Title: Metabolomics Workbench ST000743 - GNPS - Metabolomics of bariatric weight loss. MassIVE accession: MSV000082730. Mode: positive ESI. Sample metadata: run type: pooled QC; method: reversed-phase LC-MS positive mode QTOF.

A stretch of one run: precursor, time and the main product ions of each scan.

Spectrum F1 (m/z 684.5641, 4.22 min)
59.063 6 / 89.061 9 / 133.085 15 / 177.112 13 / 221.136 9 / 341.341 14 /
355.071 6 / 385.363 7 / 413.271 5 / 415.255 17 / 443.178 6 / 521.296 5 /
602.410 19 / 624.315 6 / 643.293 17 / 667.323 5 / 667.353 5 / 667.542 139 /
682.415 6 / 684.564 1000

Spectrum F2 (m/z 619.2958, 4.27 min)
117.010 15 / 305.097 9 / 339.256 9 / 361.154 10 / 407.116 6 / 417.231 17 /
463.173 5 / 533.211 5 / 533.230 14 / 563.232 30 / 589.287 104 / 617.321 8 /
619.295 1000

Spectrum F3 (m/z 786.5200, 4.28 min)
59.064 36 / 184.073 186 / 620.393 9 / 660.395 14 / 726.386 17 / 742.375 13 /
742.409 16 / 768.530 49 / 768.564 119 / 769.438 17 / 786.523 1000

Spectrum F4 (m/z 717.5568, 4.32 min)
149.025 9 / 184.072 263 / 391.287 12 / 392.299 14 / 445.312 9 / 463.330 192 /
616.164 33 / 699.441 11 / 699.523 21 / 699.549 61 / 715.335 11 / 717.555 1000

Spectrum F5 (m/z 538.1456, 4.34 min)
207.031 414 / 223.063 1000 / 225.039 33 / 281.052 966 / 297.086 144 / 299.062 211 /
397.371 111 / 431.084 49 / 477.341 31 / 503.091 42 / 503.112 74 / 521.119 473 /
538.145 498

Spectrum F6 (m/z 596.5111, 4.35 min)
89.060 18 / 133.087 27 / 263.227 16 / 327.194 26 / 341.328 16 / 385.377 19 /
491.439 19 / 497.457 24 / 507.463 14 / 515.476 31 / 515.510 15 / 525.456 22 /
543.479 178 / 561.447 15 / 561.492 288 / 579.399 31 / 579.492 456 / 596.512 1000

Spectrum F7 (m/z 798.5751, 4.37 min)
149.023 87 / 184.073 176 / 279.160 42 / 391.285 676 / 739.481 64 / 780.557 1000

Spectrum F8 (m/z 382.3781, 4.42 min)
59.063 388 / 102.090 16 / 102.124 181 / 103.135 109 / 104.138 17 / 149.133 20 /
301.140 42 / 324.319 139 / 365.204 15 / 365.357 78 / 382.379 1000

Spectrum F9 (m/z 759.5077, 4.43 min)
124.995 23 / 177.126 105 / 184.074 338 / 185.076 33 / 185.089 19 / 203.147 22 /
219.174 596 / 281.043 20 / 413.267 27 / 504.095 22 / 655.411 23 / 686.444 31 /
699.329 23 / 699.373 40 / 699.388 39 / 724.496 28 / 741.542 20 / 742.435 33 /
742.462 55 / 742.488 42 / 742.530 36 / 759.507 1000

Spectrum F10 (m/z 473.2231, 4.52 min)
147.020 96 / 147.117 36 / 165.030 44 / 229.002 43 / 305.033 56 / 361.096 120 /
417.161 1000 / 473.224 506

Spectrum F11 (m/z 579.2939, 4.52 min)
301.141 1000 / 544.480 73 / 561.474 36 / 561.502 42 / 562.492 198 / 579.295 207

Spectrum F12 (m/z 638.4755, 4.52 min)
301.142 103 / 377.093 32 / 509.189 32 / 621.313 1000

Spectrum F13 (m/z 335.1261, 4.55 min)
131.086 18 / 142.080 25 / 149.022 62 / 159.077 20 / 159.085 10 / 175.031 49 /
200.123 30 / 205.038 23 / 205.050 15 / 213.150 31 / 215.147 70 / 223.051 64 /
243.172 112 / 256.967 59 / 257.200 26 / 271.210 264 / 279.108 62 / 279.128 71 /
281.140 49 / 283.136 13 / 283.155 49 / 335.127 1000

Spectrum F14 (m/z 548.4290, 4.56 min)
59.061 64 / 111.121 30 / 153.092 48 / 165.094 104 / 265.107 319 / 431.390 183 /
467.414 146 / 513.388 71 / 513.427 136 / 531.289 200 / 531.408 1000 / 531.458 56 /
548.433 487

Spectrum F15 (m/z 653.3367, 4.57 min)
184.075 10 / 189.039 23 / 245.091 19 / 353.182 15 / 383.192 20 / 391.116 54 /
401.202 28 / 413.249 6 / 413.289 12 / 417.156 9 / 417.180 13 / 447.170 108 /
549.268 25 / 549.354 7 / 593.335 34 / 612.393 23 / 612.431 40 / 617.449 8 /
622.313 6 / 635.440 45 / 636.390 27 / 653.338 1000

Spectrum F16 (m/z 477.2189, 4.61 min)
213.163 31 / 215.143 86 / 223.051 119 / 243.173 34 / 271.205 161 / 279.116 225 /
305.032 133 / 335.177 512 / 361.097 343 / 417.161 1000 / 477.221 91

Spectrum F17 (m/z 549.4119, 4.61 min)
133.098 34 / 137.095 26 / 159.111 56 / 197.132 26 / 237.167 34 / 239.175 23 /
253.192 61 / 265.103 24 / 267.214 48 / 273.115 36 / 317.108 83 / 321.026 39 /
332.251 27 / 377.132 78 / 469.358 24 / 489.208 49 / 489.242 236 / 489.262 131 /
514.419 50 / 531.447 68 / 532.408 131 / 549.414 1000

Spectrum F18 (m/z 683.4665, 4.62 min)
59.062 42 / 510.188 93 / 511.192 95 / 566.247 48 / 567.257 119 / 622.311 131 /
623.319 1000 / 683.464 875

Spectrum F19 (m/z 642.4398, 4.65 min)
385.295 51 / 505.353 105 / 512.199 73 / 513.197 103 / 568.251 46 / 569.262 136 /
624.318 43 / 625.323 1000 / 625.409 156 / 642.434 111

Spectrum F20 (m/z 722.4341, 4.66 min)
102.127 313 / 509.183 67 / 565.248 60 / 621.312 949 / 722.427 1000

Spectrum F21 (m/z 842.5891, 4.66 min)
184.074 103 / 643.306 5 / 742.496 9 / 782.387 5 / 783.504 5 / 806.590 12 /
824.580 106 / 839.882 8 / 842.590 1000

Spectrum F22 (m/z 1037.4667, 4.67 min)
279.117 38 / 417.164 161 / 417.368 52 / 509.172 43 / 565.248 117 / 621.308 1000 /
622.334 57 / 643.300 60 / 644.293 35 / 645.285 49 / 977.266 43 / 1037.466 838

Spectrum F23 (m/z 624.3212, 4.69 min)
223.054 17 / 224.056 18 / 225.058 14 / 272.210 16 / 273.214 11 / 279.117 14 /
280.119 18 / 281.122 14 / 336.182 20 / 337.185 18 / 338.190 12 / 435.164 10 /
436.159 10 / 454.127 16 / 455.128 32 / 456.132 35 / 510.191 23 / 511.193 108 /
512.196 171 / 567.258 46 / 568.253 177 / 624.322 1000

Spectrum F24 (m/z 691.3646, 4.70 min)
71.062 180 / 184.075 33 / 301.141 8 / 413.266 28 / 413.289 11 / 575.430 7 /
593.523 5 / 640.794 13 / 661.396 11 / 689.153 6 / 691.368 1000

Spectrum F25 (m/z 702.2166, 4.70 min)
207.032 56 / 223.064 231 / 267.000 163 / 281.052 274 / 297.084 166 / 315.094 56 /
341.019 418 / 355.072 876 / 371.103 919 / 429.091 708 / 445.123 679 / 463.137 40 /
503.110 35 / 519.140 67 / 644.301 46 / 651.146 36 / 667.180 244 / 685.193 44 /
702.217 1000

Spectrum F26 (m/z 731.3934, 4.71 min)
70.066 16 / 111.057 34 / 111.093 477 / 124.996 17 / 184.073 98 / 414.298 177 /
550.472 18 / 621.286 71 / 643.280 16 / 696.574 47 / 713.486 265 / 713.510 142 /
713.583 20 / 714.533 37 / 714.575 69 / 714.603 34 / 731.392 1000

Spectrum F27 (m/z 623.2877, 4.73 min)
223.051 143 / 224.055 119 / 225.057 51 / 271.206 61 / 272.209 89 / 273.213 59 /
279.115 104 / 280.118 121 / 281.121 73 / 335.177 80 / 336.181 127 / 337.184 109 /
434.159 56 / 435.162 62 / 453.124 54 / 454.126 209 / 455.129 254 / 509.188 79 /
510.191 527 / 511.193 1000 / 566.252 221 / 567.256 833

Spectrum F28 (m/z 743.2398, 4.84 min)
59.062 70 / 123.093 10 / 184.074 27 / 299.139 9 / 413.260 12 / 465.365 8 /
494.391 19 / 560.490 21 / 623.300 9 / 623.429 21 / 639.162 30 / 683.160 12 /
683.274 13 / 683.305 8 / 683.335 22 / 683.494 17 / 684.487 45 / 685.414 9 /
725.560 10 / 726.515 8 / 726.551 8 / 743.245 1000

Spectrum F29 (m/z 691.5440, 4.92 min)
184.072 54 / 301.142 291 / 413.267 1000 / 691.540 235

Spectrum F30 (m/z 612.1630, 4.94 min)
165.089 67 / 166.087 35 / 207.033 75 / 207.046 30 / 223.061 149 / 266.998 108 /
281.051 787 / 297.081 420 / 299.064 143 / 355.073 851 / 371.107 469 / 431.391 87 /
432.394 184 / 433.395 179 / 487.071 35 / 505.085 50 / 553.350 30 / 571.293 45 /
577.206 29 / 595.146 209 / 595.452 99 / 612.170 1000

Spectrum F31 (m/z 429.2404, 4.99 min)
137.097 31 / 165.090 1000 / 205.120 75 / 429.241 800

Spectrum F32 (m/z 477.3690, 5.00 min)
59.062 1000 / 279.125 92 / 361.077 70 / 375.327 143 / 391.281 218 / 403.355 222 /
417.307 113 / 427.354 38 / 445.356 39 / 445.377 350 / 459.397 276

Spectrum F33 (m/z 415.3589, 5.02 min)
85.064 44 / 119.085 41 / 135.081 22 / 151.076 381 / 163.069 17 / 165.090 32 /
177.090 120 / 191.104 97 / 191.119 17 / 205.124 97 / 295.200 17 / 303.142 34 /
341.308 147 / 359.319 62 / 366.353 15 / 374.342 16 / 387.320 19 / 397.293 34 /
397.350 29 / 398.364 55 / 398.385 16 / 415.358 1000

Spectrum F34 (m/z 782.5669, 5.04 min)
184.073 112 / 514.462 24 / 617.396 6 / 617.434 7 / 623.511 10 / 638.461 34 /
641.471 5 / 697.532 113 / 720.532 7 / 723.486 8 / 723.500 7 / 764.561 148 /
782.571 1000

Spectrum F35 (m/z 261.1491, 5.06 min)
59.064 168 / 98.976 1000 / 99.978 583 / 140.002 173 / 158.988 92 / 159.027 276 /
160.003 692 / 160.037 184 / 201.061 414 / 261.146 648

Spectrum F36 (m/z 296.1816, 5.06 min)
149.023 1000 / 205.085 202 / 279.160 213

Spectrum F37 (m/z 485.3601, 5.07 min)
59.060 7 / 256.272 96 / 468.436 12 / 485.364 1000

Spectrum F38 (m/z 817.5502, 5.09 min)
163.111 32 / 184.073 27 / 219.173 68 / 470.233 24 / 503.289 18 / 526.295 17 /
576.273 106 / 632.337 174 / 688.395 487 / 697.530 56 / 713.491 34 / 744.459 124 /
757.534 31 / 759.575 41 / 800.532 33 / 817.557 1000

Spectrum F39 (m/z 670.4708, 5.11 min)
119.085 168 / 239.235 108 / 385.293 321 / 501.362 185 / 519.371 507 / 533.370 40 /
617.504 50 / 635.556 36 / 653.453 1000 / 670.478 682

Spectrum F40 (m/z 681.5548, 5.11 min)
453.121 7 / 468.467 7 / 468.486 9 / 474.468 12 / 492.483 9 / 498.488 109 /
565.246 13 / 621.312 79 / 622.477 224 / 664.444 11 / 681.554 1000

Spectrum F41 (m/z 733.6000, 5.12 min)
184.073 236 / 675.547 1000 / 733.602 202

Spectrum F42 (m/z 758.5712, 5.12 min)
184.073 117 / 515.459 26 / 639.457 71 / 697.525 29 / 698.531 391 / 706.523 12 /
758.572 1000

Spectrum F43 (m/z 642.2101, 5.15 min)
147.065 25 / 207.034 40 / 221.092 25 / 223.065 52 / 237.078 147 / 267.002 155 /
281.052 177 / 341.018 139 / 355.070 759 / 371.100 472 / 400.984 39 / 429.083 113 /
445.121 209 / 577.108 37 / 593.159 262 / 607.173 96 / 625.438 39 / 642.215 1000

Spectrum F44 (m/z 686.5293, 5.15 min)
149.024 231 / 167.035 55 / 184.073 152 / 205.086 77 / 261.151 42 / 279.160 334 /
391.286 1000 / 408.313 84 / 492.500 36 / 514.460 110 / 638.427 64 / 638.467 77 /
645.334 36 / 675.543 383 / 686.522 290

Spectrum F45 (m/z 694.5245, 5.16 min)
448.787 33 / 474.469 58 / 492.481 64 / 579.533 938 / 664.993 52 / 694.518 1000

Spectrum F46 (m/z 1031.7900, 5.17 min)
621.307 18 / 623.311 6 / 638.432 12 / 638.462 29 / 694.513 38 / 697.522 128 /
697.552 41 / 698.529 24 / 699.564 26 / 755.474 27 / 755.505 27 / 948.574 22 /
971.500 38 / 971.622 23 / 1011.319 8 / 1031.785 1000

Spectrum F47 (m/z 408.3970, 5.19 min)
71.087 32 / 113.134 42 / 149.022 1000 / 167.033 150 / 261.153 42 / 279.161 145 /
391.287 730 / 408.394 63

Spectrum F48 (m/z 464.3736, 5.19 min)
74.098 444 / 147.063 14 / 223.061 35 / 343.033 43 / 429.266 24 / 429.369 61 /
447.222 74 / 447.363 49 / 447.432 49 / 464.376 1000

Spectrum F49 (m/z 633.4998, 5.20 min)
236.237 68 / 280.262 28 / 474.469 235 / 492.482 548 / 498.144 17 / 498.156 21 /
571.171 27 / 615.506 97 / 616.181 69 / 633.503 1000

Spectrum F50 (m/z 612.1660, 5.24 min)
207.033 140 / 223.063 227 / 266.999 59 / 281.052 1000 / 297.083 664 / 299.062 106 /
355.072 815 / 371.099 47 / 373.082 87 / 595.140 287 / 612.165 832

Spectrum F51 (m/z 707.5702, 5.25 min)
429.247 9 / 494.494 11 / 500.483 9 / 518.487 10 / 524.501 107 / 648.491 274 /
707.569 1000

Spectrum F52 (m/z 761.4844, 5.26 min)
184.073 151 / 185.076 45 / 219.173 235 / 632.332 84 / 664.473 40 / 688.398 84 /
702.567 136 / 703.568 1000 / 723.547 76 / 731.530 59 / 744.474 43

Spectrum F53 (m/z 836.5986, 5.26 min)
184.072 134 / 429.373 41 / 576.512 199 / 778.538 1000 / 818.558 31 / 818.601 134 /
836.602 575

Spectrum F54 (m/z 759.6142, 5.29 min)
184.073 217 / 701.562 1000 / 759.613 227

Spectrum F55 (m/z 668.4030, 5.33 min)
159.078 100 / 215.144 46 / 231.076 43 / 253.122 43 / 533.419 44 / 539.257 142 /
595.321 863 / 651.383 1000 / 668.410 333

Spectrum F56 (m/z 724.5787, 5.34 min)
540.475 124 / 541.480 559 / 664.468 126 / 665.474 1000

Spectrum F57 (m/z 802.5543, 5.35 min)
125.002 30 / 184.073 631 / 185.072 55 / 219.174 70 / 220.181 38 / 619.501 37 /
664.457 45 / 723.547 53 / 740.488 101 / 740.532 97 / 743.447 135 / 743.487 50 /
744.549 54 / 772.530 103 / 784.587 1000 / 784.647 38

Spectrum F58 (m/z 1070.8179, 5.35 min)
680.394 30 / 680.514 23 / 720.507 47 / 723.526 31 / 723.552 63 / 724.540 86 /
1052.819 19 / 1070.815 1000

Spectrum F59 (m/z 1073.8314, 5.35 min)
540.486 31 / 664.466 148 / 723.543 1000 / 724.546 156 / 1013.614 37 / 1073.823 785

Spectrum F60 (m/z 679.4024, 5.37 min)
59.063 45 / 184.073 124 / 185.076 35 / 186.077 15 / 621.349 46 / 679.394 1000

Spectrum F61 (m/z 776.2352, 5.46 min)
207.032 39 / 221.084 30 / 223.064 153 / 267.000 125 / 281.052 385 / 297.083 167 /
341.019 309 / 355.071 723 / 371.102 937 / 389.113 82 / 415.038 74 / 429.090 515 /
445.121 569 / 503.109 394 / 519.141 158 / 725.167 32 / 741.199 406 / 776.234 1000

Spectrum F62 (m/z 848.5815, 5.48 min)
184.072 9 / 250.254 45 / 488.481 37 / 506.495 225 / 524.504 50 / 665.513 70 /
668.551 11 / 788.531 42 / 788.564 9 / 789.505 114 / 790.546 9 / 830.600 267 /
831.561 10 / 848.589 1000

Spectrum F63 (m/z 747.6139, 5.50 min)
184.073 238 / 689.566 1000 / 747.610 448
